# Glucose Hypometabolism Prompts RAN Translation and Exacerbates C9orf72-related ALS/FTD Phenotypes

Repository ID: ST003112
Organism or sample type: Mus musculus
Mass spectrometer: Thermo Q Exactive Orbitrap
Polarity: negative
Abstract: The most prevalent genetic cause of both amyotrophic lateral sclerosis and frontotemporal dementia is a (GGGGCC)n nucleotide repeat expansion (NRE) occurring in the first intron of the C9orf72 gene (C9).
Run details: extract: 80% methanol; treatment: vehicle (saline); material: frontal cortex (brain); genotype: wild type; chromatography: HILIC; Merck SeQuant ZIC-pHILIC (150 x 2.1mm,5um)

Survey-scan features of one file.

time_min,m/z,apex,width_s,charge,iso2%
14.20,89.046,2.6e4,46,-,-
14.22,252.924,2.6e5,13,-,-
14.22,229.046,2.4e5,10,1,-
14.22,234.913,1.1e5,14,-,-
14.22,330.901,1.0e5,12,1,-
14.22,253.924,3.4e4,9,-,-
14.22,89.027,3.1e4,8,-,-
14.22,157.062,2.4e4,47,-,-
14.22,408.879,2.3e4,9,-,-
14.24,312.891,9.2e4,12,-,-
14.24,535.084,5.5e4,16,2,-
14.24,254.991,4.7e4,14,-,-
14.24,314.880,2.6e4,14,-,-
14.26,471.065,3.3e5,10,1,-
14.26,306.005,1.8e5,12,-,-
14.26,351.057,5.3e4,12,-,-
14.26,519.994,4.0e4,12,-,-
14.26,340.930,2.8e4,9,-,-
14.26,386.986,2.6e4,44,-,-
14.26,167.997,2.4e4,8,-,-
14.26,561.975,2.2e4,16,-,-
14.29,262.953,1.2e5,9,-,-
14.29,457.050,7.7e4,9,-,-
14.29,365.930,3.4e4,9,-,-
14.29,444.904,2.9e4,9,-,-
14.29,403.056,2.2e4,13,-,-
14.31,288.949,3.4e5,12,-,-
14.31,210.972,2.9e5,12,-,-
14.31,244.952,2.7e5,10,-,-
14.31,78.959,2.0e5,16,-,-
14.31,322.929,1.7e5,10,-,-
14.31,366.926,1.3e5,12,1,-
14.31,463.998,8.9e4,14,-,-
14.31,287.953,8.8e4,12,-,-
14.31,226.942,6.0e4,10,-,-
14.31,270.938,5.1e4,13,-,-
14.31,289.949,3.7e4,12,-,-
14.31,400.907,3.3e4,12,-,-
14.31,138.987,3.0e4,62,-,-
14.31,345.024,2.7e4,8,-,-
14.31,139.040,2.3e4,40,-,-
14.33,387.035,1.9e5,10,1,-
14.33,209.976,6.3e4,14,-,-
14.33,334.957,3.6e4,8,-,-
14.33,89.027,3.1e4,28,-,-
14.33,186.965,2.6e4,10,-,-
14.33,290.946,2.2e4,12,-,-
14.35,604.069,3.3e5,13,1,5
14.35,275.017,1.5e5,18,-,-
14.35,132.995,5.5e4,14,-,-
14.35,96.963,3.0e4,14,-,-
14.35,170.991,2.4e4,10,-,-
14.37,176.926,9.2e4,9,-,-
14.37,357.998,4.7e4,16,-,-
14.37,125.900,4.6e4,29,-,-
14.37,312.881,2.8e4,9,-,-
14.37,427.878,2.7e4,16,-,-
14.40,127.003,5.6e4,8,-,-
14.40,539.983,2.5e4,8,-,-
14.42,196.923,3.1e5,8,-,-
14.42,216.909,1.5e5,9,-,-
14.42,288.987,1.1e5,12,-,-
14.42,254.904,6.7e4,10,-,-
14.42,196.931,6.4e4,8,-,-
14.42,195.927,5.4e4,8,-,-
14.42,286.971,4.9e4,12,-,-
14.42,272.992,4.3e4,13,-,-
14.42,272.008,3.9e4,10,-,-
14.42,304.982,3.3e4,9,-,-
14.42,374.899,2.7e4,10,-,-
14.42,176.917,2.2e4,5,-,-
14.44,122.025,1.5e5,17,-,-
14.44,187.025,1.2e5,13,-,-
14.44,254.912,1.1e5,24,-,-
14.44,272.914,7.8e4,12,-,-
14.44,167.504,7.7e4,12,-,-
14.44,98.964,6.9e4,13,-,-
14.44,175.937,6.6e4,13,-,-
14.44,218.944,5.7e4,12,-,-
14.44,176.933,5.3e4,12,-,-
14.44,97.959,5.1e4,13,-,-
14.44,178.963,4.9e4,13,-,-
14.44,452.876,3.4e4,12,-,-
14.44,204.999,3.4e4,61,-,-
14.46,271.925,2.4e5,16,1,9
14.46,272.922,2.4e5,16,-,-
14.46,330.892,2.3e5,14,1,13
14.46,253.914,9.5e4,14,-,-
14.46,216.918,4.9e4,13,-,-
14.46,408.869,3.6e4,13,-,-
14.46,238.901,2.2e4,9,-,-
14.48,426.879,1.1e5,16,-,-
14.48,158.009,7.2e4,21,-,-
14.48,344.029,6.4e4,8,-,-
14.48,96.957,3.0e4,8,-,-
14.48,96.986,2.3e4,30,-,-
14.50,404.043,7.1e4,17,-,-
14.50,298.023,5.3e4,11,-,-
14.55,189.040,7.0e4,12,-,-
14.55,246.062,6.2e4,8,-,-
14.55,119.030,2.9e4,30,-,-
14.55,687.106,2.5e4,11,-,-
14.55,369.589,2.2e4,8,-,-
14.55,274.057,2.2e4,11,-,-
14.57,293.045,2.2e5,11,1,-
14.57,168.981,1.0e5,15,-,-
14.57,336.898,6.4e4,18,1,-
14.57,202.943,4.5e4,15,-,-
14.57,229.954,4.3e4,13,-,-
14.59,138.964,4.2e4,8,-,-
14.59,408.879,2.5e4,9,-,-
14.59,175.946,2.1e4,12,-,-
14.62,252.924,3.1e5,12,-,-
14.62,312.891,9.8e4,13,-,-
14.62,348.912,5.1e4,12,-,-
14.62,138.964,4.1e4,8,-,-
14.62,253.924,2.8e4,12,-,-
14.62,204.938,2.3e4,13,-,-
14.62,254.920,2.2e4,33,-,-
14.62,356.898,2.2e4,22,-,-
14.64,328.044,1.4e5,9,1,-
14.64,234.913,1.4e5,13,-,-
14.64,330.901,1.2e5,12,1,-
14.64,363.034,3.2e4,11,-,-
14.64,176.936,2.5e4,14,-,-
14.64,388.010,2.3e4,7,-,-
14.64,407.901,2.2e4,22,-,-
14.66,94.981,3.2e5,26,-,-
14.66,307.080,8.3e4,15,-,-
14.66,139.970,6.4e4,9,-,-
14.66,390.913,6.2e4,11,-,-
14.66,232.924,3.5e4,23,-,-
14.66,200.986,3.0e4,12,-,-
14.66,79.957,2.2e4,8,-,-
14.68,525.019,1.0e5,13,1,-
14.68,404.131,6.9e4,9,-,-
14.68,135.031,3.9e4,12,-,-
14.68,308.072,3.4e4,17,-,-
14.68,219.051,2.6e4,11,-,-
14.68,484.879,2.4e4,12,-,-
14.70,358.054,2.3e5,12,1,-
14.70,319.063,7.4e4,9,-,-
14.70,208.934,4.5e4,16,-,-
14.70,127.997,2.4e4,97,-,-
14.72,128.030,3.3e4,9,-,-
14.72,154.947,3.1e4,26,-,-
14.75,227.101,6.6e4,13,-,-
14.75,125.900,4.6e4,8,-,-
14.75,276.931,4.6e4,165,-,-
14.75,239.140,2.8e4,116,-,-
14.77,111.020,2.7e5,18,-,-
14.77,173.000,3.0e4,10,-,-
14.77,139.051,3.0e4,305,-,-
14.77,374.976,2.4e4,10,-,-
14.79,85.029,2.6e5,6,-,-
14.79,119.039,3.6e4,125,-,-
14.79,150.056,2.7e4,107,-,-
14.79,165.055,2.3e4,254,-,-
14.81,116.035,3.0e5,61,-,-
14.81,254.981,1.1e5,15,-,-
14.81,191.383,3.4e4,21,-,-
14.81,89.046,2.6e4,10,-,-
14.81,265.057,2.1e4,12,-,-
14.83,124.040,3.3e5,148,-,-
14.83,310.978,6.1e4,17,-,-
14.85,217.003,1.4e5,153,-,-
14.85,217.016,5.7e4,24,-,-
14.85,150.002,3.4e4,269,-,-
14.85,168.066,2.3e4,116,-,-
14.85,192.066,2.3e4,73,-,-
14.87,85.029,3.4e5,9,1,-
14.87,191.091,1.9e5,13,-,-
14.87,137.003,1.7e5,79,-,-
14.87,213.001,1.3e5,18,-,-
14.87,89.021,4.8e4,124,-,-
14.87,128.030,3.4e4,19,-,-
14.87,427.010,3.2e4,8,-,-
14.87,310.966,3.0e4,18,-,-
14.87,250.986,2.4e4,17,-,-
14.87,181.061,2.2e4,13,-,-
14.90,191.031,1.5e5,42,-,-
14.90,191.005,9.4e4,26,-,-
14.90,194.026,6.3e4,33,-,-
14.90,201.025,6.1e4,272,-,-
14.90,405.028,5.3e4,13,-,-
14.90,273.010,4.3e4,17,-,-
14.90,119.030,3.5e4,14,-,-
14.90,172.948,3.4e4,13,-,-
14.90,190.659,3.3e4,24,-,-
14.90,232.988,3.2e4,19,-,-
14.90,141.056,2.3e4,184,-,-
14.92,124.040,3.6e5,5,-,-
14.92,112.999,2.5e5,12,-,-
14.92,190.950,2.1e5,22,-,-
14.92,115.040,2.1e5,214,-,-
14.92,136.040,7.0e4,329,-,-
14.92,273.022,6.1e4,18,-,-
14.92,332.960,3.0e4,15,-,-
14.92,119.000,2.6e4,13,-,-
14.92,128.072,2.3e4,32,-,-
14.94,166.051,4.5e4,332,-,-
14.94,131.071,4.1e4,274,-,-
14.94,304.060,2.5e4,8,-,-
14.96,191.027,3.1e5,35,-,-
14.96,191.036,6.3e4,29,-,-
14.96,135.031,4.7e4,32,-,-
14.96,83.025,3.6e4,267,-,-
14.96,215.993,3.4e4,13,-,-
14.96,113.061,2.2e4,166,-,-
14.98,293.997,2.7e5,54,1,22
14.98,191.088,1.7e5,17,-,-
14.98,139.015,5.3e4,170,-,-
14.98,174.992,4.3e4,258,-,-
14.98,119.039,3.7e4,31,-,-
15.00,191.034,8.2e4,36,-,-
15.00,159.102,2.2e4,15,-,-
15.02,124.040,3.6e5,9,-,-
15.02,121.031,3.5e5,271,-,-
15.02,450.948,2.5e5,66,-,-
15.02,175.024,2.2e5,15,1,-
15.02,137.003,1.9e5,14,-,-
15.02,120.035,9.4e4,269,-,-
15.02,449.951,6.6e4,58,-,-
15.02,125.900,5.2e4,26,-,-
15.02,374.976,3.4e4,29,-,-
15.02,119.030,3.4e4,41,-,-
15.02,444.069,3.2e4,13,-,-
15.02,157.014,2.9e4,23,-,-
15.02,190.992,2.9e4,22,-,-
15.05,116.035,2.8e5,6,-,-
15.05,158.046,3.7e4,266,-,-
15.05,130.998,2.4e4,14,-,-
15.05,172.098,2.1e4,9,-,-
15.07,376.099,2.5e4,13,-,-
15.09,373.971,2.0e5,62,-,-
15.09,374.966,9.1e4,49,-,-
15.09,223.024,3.5e4,10,-,-
15.09,528.925,2.8e4,29,-,-
15.09,191.045,2.4e4,10,-,-
15.11,112.999,2.1e5,12,-,-
15.11,171.077,3.4e4,220,-,-
15.11,167.035,3.4e4,215,-,-
15.11,296.997,3.0e4,47,-,-
15.11,167.046,2.6e4,268,-,-
15.11,432.937,2.4e4,33,-,-
15.11,169.050,2.4e4,166,-,-
15.13,191.012,2.6e5,13,-,-
15.13,484.048,1.5e5,14,1,-
15.13,94.030,5.4e4,325,-,-
15.13,260.513,3.6e4,19,-,-
15.13,150.019,2.8e4,237,-,-
15.13,128.031,2.6e4,14,-,-
15.13,119.031,2.4e4,14,-,-
15.15,137.035,8.7e4,248,-,-
15.15,451.948,5.4e4,59,-,-
15.15,185.082,4.8e4,311,-,-
15.17,112.999,2.1e5,9,-,-
15.17,122.025,1.8e5,172,-,-
15.17,209.008,3.6e4,13,-,-
15.17,149.024,2.8e4,269,-,-
15.19,124.040,3.2e5,13,-,-
15.19,130.051,1.6e5,11,-,-
15.19,269.518,5.8e4,17,-,-
15.19,638.030,4.8e4,15,-,-
15.19,87.045,2.5e4,162,-,-
15.19,158.910,2.5e4,13,-,-
15.22,318.511,6.4e4,17,-,-
15.22,308.507,5.5e4,14,-,-
15.22,362.084,2.2e4,15,-,-
15.24,88.040,1.9e5,158,1,-
15.24,125.900,3.9e4,8,-,-
15.24,391.021,3.2e4,156,-,-
15.26,128.030,3.3e4,33,-,-
15.26,198.954,3.3e4,174,-,-
15.28,87.020,3.6e4,268,-,-
15.30,337.110,2.6e4,23,-,-
15.32,159.985,1.9e5,14,-,-
15.32,131.082,1.2e5,20,-,-
15.32,271.081,4.0e4,19,-,-
15.32,258.921,3.9e4,111,-,-
15.34,255.107,1.3e5,23,1,-
15.34,191.091,1.1e5,28,-,-
15.34,342.960,6.1e4,13,-,-
15.34,119.039,3.1e4,23,-,-
15.36,137.003,2.2e5,6,-,-
15.36,190.952,9.6e4,13,-,-
15.36,293.063,3.0e4,22,-,-
15.36,174.101,2.9e4,20,-,-
15.39,112.040,1.0e5,147,-,-
15.39,128.040,3.6e4,43,-,-
15.39,128.030,3.1e4,9,-,-
15.45,191.011,1.8e5,26,-,-
15.45,161.009,9.2e4,15,-,-
15.45,338.988,8.8e4,19,-,-
15.45,155.035,2.6e4,215,-,-
15.47,112.999,2.2e5,13,-,-
15.47,135.031,4.2e4,19,-,-
15.47,119.031,3.1e4,17,-,-
15.49,305.045,2.8e4,13,-,-
15.51,116.035,2.8e5,129,-,-
15.54,254.991,3.1e4,14,-,-
15.56,169.098,4.5e4,267,-,-
15.56,125.900,4.1e4,21,-,-
15.58,154.965,2.4e5,23,-,-
15.58,252.924,1.6e5,40,-,-
15.58,336.898,6.5e4,66,1,-
15.58,432.125,6.2e4,18,1,-
15.58,138.031,2.2e4,122,-,-
15.60,166.054,5.1e4,304,-,-
15.60,348.912,3.1e4,33,-,-
15.60,128.030,3.1e4,29,-,-
15.62,330.901,5.9e4,37,-,-
15.62,108.045,4.3e4,273,-,-
15.65,404.131,2.1e5,14,1,-
15.65,174.947,2.0e5,53,-,-
15.65,407.901,4.0e4,71,-,-
15.65,521.983,3.4e4,30,-,-
15.65,240.870,3.2e4,16,-,-
15.65,492.865,2.6e4,14,-,-
15.65,335.902,2.2e4,44,-,-
15.67,234.913,6.5e4,39,-,-
15.67,312.891,4.8e4,40,-,-
15.67,414.887,3.3e4,14,-,-
15.67,411.887,2.9e4,14,-,-
15.67,209.030,2.6e4,91,-,-
15.67,238.870,2.5e4,12,-,-
15.67,234.872,2.4e4,16,-,-
15.69,223.025,2.8e4,17,-,-
15.69,408.889,2.5e4,22,-,-
15.69,412.886,2.2e4,11,-,-
15.71,116.983,1.1e5,39,-,-
15.71,125.900,3.8e4,12,-,-
15.73,237.124,5.7e4,158,-,-
15.75,130.051,1.5e5,131,-,-
15.75,271.105,2.4e4,87,-,-
15.78,406.902,2.0e5,66,-,-
15.78,202.943,3.8e4,40,-,-
15.78,229.954,3.2e4,36,-,-
15.78,289.010,3.0e4,13,-,-
15.78,308.072,2.2e4,64,-,-
15.80,579.026,1.2e5,16,1,-
15.80,484.879,5.3e4,42,-,-
15.80,128.040,3.2e4,41,-,-
15.80,139.007,2.9e4,122,-,-
15.82,390.115,8.9e4,15,-,-
15.82,340.923,3.3e4,152,-,-
15.82,262.953,3.0e4,55,-,-
15.84,189.004,3.2e4,16,-,-
15.86,125.900,3.4e4,13,-,-
15.89,191.056,5.5e4,160,-,-
15.89,89.047,2.5e4,44,-,-
15.91,111.020,2.6e5,129,-,-
15.91,112.999,2.2e5,122,-,-
15.91,115.004,1.3e5,138,-,-
15.91,98.967,5.9e4,138,-,-
15.91,294.029,4.8e4,15,-,-
15.98,85.029,2.6e5,17,1,-
16.00,115.015,2.9e4,153,-,-
16.02,260.975,5.5e4,135,-,-
16.06,204.033,4.9e4,32,-,-
16.06,125.900,3.1e4,11,-,-
16.09,191.013,6.0e4,30,-,-
16.09,135.031,3.9e4,114,-,-
16.11,128.030,3.0e4,15,-,-
16.11,141.011,2.7e4,27,-,-
16.13,248.023,1.2e5,31,1,-
16.24,145.014,3.7e4,126,-,-
16.27,197.009,2.7e4,57,-,-
16.29,125.900,2.9e4,36,-,-
16.29,254.961,2.3e4,138,-,-
16.31,114.936,6.3e4,8,-,-
16.31,158.993,6.0e4,15,-,-
16.31,128.031,2.3e4,17,-,-
16.33,154.062,2.5e4,145,-,-
16.33,288.909,2.3e4,91,-,-
16.36,310.902,5.9e4,107,-,-
16.36,179.035,4.1e4,47,-,-
16.36,141.011,2.7e4,13,-,-
16.40,128.040,2.9e4,89,-,-
16.45,232.924,2.2e5,92,-,-
16.45,173.957,1.7e5,95,1,-
16.45,174.954,1.0e5,101,-,-
16.47,292.891,3.3e4,91,-,-
16.47,234.921,2.5e4,83,-,-
16.49,119.039,3.2e4,60,-,-
16.49,209.934,2.3e4,95,-,-
16.51,263.012,4.5e4,96,-,-
16.51,387.026,4.3e4,91,-,-
16.51,223.025,2.9e4,19,-,-
16.56,154.947,1.1e5,105,-,-
16.56,233.924,3.7e4,91,-,-
16.56,234.976,3.4e4,101,-,-
16.56,128.030,2.8e4,20,-,-
16.58,364.960,3.2e4,100,-,-
16.60,114.936,5.8e4,26,-,-
16.63,143.021,4.1e4,101,-,-
16.63,127.001,2.5e4,104,-,-
16.65,305.023,7.1e4,97,-,-
16.65,282.957,4.2e4,111,-,-
16.72,223.020,1.6e5,107,1,-
